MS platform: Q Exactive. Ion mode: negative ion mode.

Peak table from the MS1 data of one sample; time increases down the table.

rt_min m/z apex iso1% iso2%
1.53 916.576 6.5e4 76 -
1.53 826.566 6.4e4 51 -
1.53 914.559 5.1e4 69 -
1.53 834.591 5.1e4 81 -
1.53 94.069 5.0e4 - -
1.53 740.529 4.7e4 50 -
1.53 852.585 4.4e4 55 -
1.55 673.487 5.3e4 - -
1.56 818.562 5.4e5 51 -
1.56 778.568 1.3e5 - -
1.56 698.564 9.1e4 - -
1.56 806.562 8.2e4 54 -
1.56 790.533 7.5e4 - -
1.56 804.583 6.7e4 56 -
1.56 816.546 6.7e4 - -
1.56 832.577 6.5e4 46 -
1.56 832.613 4.8e4 55 -
1.56 834.628 4.2e4 - -
1.57 369.981 2.0e5 7 6
1.58 447.135 2.1e5 20 -
1.58 227.202 1.6e5 - -
1.58 269.249 5.5e4 22 -
1.58 823.589 4.9e4 - -
1.60 241.218 8.0e4 19 -
1.61 764.571 1.9e5 - -
1.61 205.160 1.0e5 - -
1.61 248.081 4.8e4 35 -
1.61 211.135 4.8e4 - -
1.63 860.617 9.1e4 - -
1.63 855.604 7.4e4 - -
1.63 223.029 6.1e4 - -
1.63 779.571 5.3e4 - -
1.63 376.253 5.1e4 - -
1.63 469.366 5.0e4 34 -
1.65 239.060 1.1e5 - -
1.65 528.274 7.9e4 30 -
1.66 269.140 3.0e5 16 -
1.66 185.155 6.5e4 - -
1.68 795.562 5.6e4 - -
1.68 765.576 5.5e4 - -
1.71 616.475 5.0e4 42 -
1.73 171.140 3.9e5 - -
1.73 763.568 3.6e5 - -
1.73 226.182 8.6e4 - -
1.73 498.290 7.2e4 37 -
1.73 761.555 5.9e4 - -
1.75 584.359 1.1e5 34 -
1.75 270.208 5.8e4 15 -
1.76 165.041 2.2e5 - -
1.76 861.620 5.0e4 - -
1.78 289.102 2.5e5 16 -
1.78 556.328 5.3e4 34 -
1.90 465.107 1.5e5 19 4
1.91 135.030 5.9e5 - -
1.91 81.046 1.8e5 - -
1.91 91.178 4.7e4 - -
2.04 744.559 1.6e5 - -
2.09 172.143 4.4e4 - -
2.14 448.308 5.0e4 29 -
2.19 143.108 4.7e5 10 -
2.19 481.102 3.7e5 - -
2.19 745.563 7.9e4 - -
2.37 420.084 3.6e5 - -
2.37 480.105 8.5e4 - -
2.37 849.164 5.2e4 - -
2.47 298.914 4.2e4 - -
2.49 258.921 1.1e5 - -
2.49 220.937 4.6e4 - -
2.52 198.955 1.0e5 - -
2.54 144.031 5.2e5 - -
2.60 129.092 5.1e5 8 -
2.60 508.118 4.8e4 - -
2.60 926.196 4.0e4 - -
2.62 172.958 8.2e4 - -
2.62 155.083 6.2e4 - -
2.65 505.099 9.4e4 28 -
2.67 433.081 7.3e4 19 -
2.67 272.042 4.4e5 12 -
2.67 587.092 2.5e5 23 -
2.67 404.089 2.1e5 - -
2.67 192.067 1.9e5 - -
2.67 989.231 1.4e5 37 19
2.67 453.108 1.3e5 20 -
2.67 586.096 1.3e5 - -
2.67 228.161 1.1e5 - -
2.67 927.193 1.0e5 - -
2.67 911.199 9.4e4 - -
2.67 509.113 8.9e4 17 -
2.67 177.031 7.8e4 - -
2.67 169.062 7.7e4 - -
2.67 308.235 6.8e4 - -
2.67 988.234 6.6e4 - -
2.67 448.079 5.2e4 - -
2.67 910.202 4.5e4 - -
2.69 398.231 6.0e4 22 -
2.69 240.029 4.1e4 - -
2.72 483.146 6.3e4 - -
2.75 466.089 2.0e5 - -
2.75 85.013 6.1e4 - -
2.75 214.145 5.1e4 - -
2.75 252.088 4.5e4 - -
2.75 232.024 4.3e4 - -
2.77 129.056 2.2e5 9 -
2.77 254.698 5.5e4 - -
2.77 137.025 5.3e4 - -
2.77 172.992 4.9e4 - -
2.77 567.101 4.4e4 - -
2.80 145.034 2.3e5 17 -
2.80 102.020 1.4e5 - -
2.80 957.206 9.3e4 - -
2.80 308.026 7.4e4 - -
2.80 193.026 6.7e4 - -
2.80 386.003 6.4e4 - -
2.80 300.084 5.3e4 - -
2.80 417.097 5.3e4 - -
2.80 317.052 5.1e4 - -
2.80 100.041 5.0e4 - -
2.80 149.001 4.5e4 - -
2.80 956.209 4.2e4 - -
2.82 395.101 2.7e5 17 -
2.82 449.076 1.9e5 19 -
2.82 390.074 1.5e5 - -
2.82 394.105 6.0e4 - -
2.82 555.067 4.5e4 - -
2.82 696.167 4.1e4 - -
2.82 190.055 2.5e5 - -
2.82 197.057 6.0e4 - -
2.84 473.073 6.5e4 - -
2.85 91.022 2.6e5 - -
2.85 138.020 8.2e4 - -
2.85 232.047 4.2e4 - -
2.87 419.065 4.8e5 15 -
2.87 418.081 3.1e5 13 -
2.87 243.161 7.5e4 - -
2.87 121.030 5.8e5 8 -
2.87 101.061 2.3e5 - -
2.87 186.041 1.5e5 - -
2.87 418.069 9.9e4 - -
2.87 897.183 9.1e4 - -
2.87 112.004 6.1e4 - -
2.87 445.079 5.3e4 - -
2.87 896.185 4.8e4 - -
2.90 125.036 1.2e5 - -
2.92 392.073 1.0e5 24 -
2.94 548.107 9.7e4 28 -
2.95 131.035 2.9e5 - -
2.95 929.208 1.4e5 33 -
2.95 309.010 1.1e5 - -
2.95 928.210 7.5e4 - -
2.95 172.026 4.6e4 - -
2.95 308.014 4.1e4 - -
2.98 367.089 1.2e5 - -
2.98 134.048 4.2e4 - -
2.98 915.193 4.1e4 - -
3.00 353.050 1.8e5 21 -
3.00 344.063 4.4e4 - -
3.00 206.039 1.3e5 - -
3.00 143.035 9.7e4 - -
3.00 162.049 7.0e4 - -
3.00 231.032 5.9e4 - -
3.00 155.047 5.1e4 - -
3.00 184.026 5.0e4 - -
3.00 214.036 4.6e4 - -
3.00 573.077 4.6e4 - -
3.03 186.114 6.8e4 - -
3.05 435.060 2.6e5 18 -
3.05 565.124 2.5e5 - -
3.05 256.047 1.4e5 - -
3.05 379.053 1.3e5 15 -
3.05 283.058 1.1e5 - -
3.05 439.091 8.9e4 - -
3.05 417.085 8.7e4 - -
3.05 434.063 6.4e4 - -
3.05 564.128 6.0e4 - -
3.05 483.088 4.6e4 - -
3.05 187.025 4.2e5 - -
3.05 196.062 1.4e5 - -
3.05 176.039 9.3e4 - -
3.05 138.020 7.7e4 - -
3.05 183.078 5.8e4 - -
3.07 257.031 4.2e4 - -
3.08 174.041 1.6e5 - -
3.08 186.017 4.4e4 - -
3.10 132.930 5.3e4 - -
3.10 188.029 4.6e4 - -
3.13 130.931 1.3e5 - -
3.15 362.091 6.6e4 - -
3.15 238.073 4.2e5 11 -
3.15 244.047 3.6e5 10 -
3.15 307.085 1.6e5 12 -
3.15 253.020 9.2e4 - -
3.15 114.936 7.3e4 - -
3.15 306.089 5.1e4 - -
3.17 365.037 9.5e4 - -
3.17 393.086 4.3e4 - -
3.18 115.077 3.3e5 - -
3.18 119.035 1.4e5 - -
3.18 185.057 6.4e4 - -
3.18 254.079 6.2e4 - -
3.18 126.020 4.6e4 - -
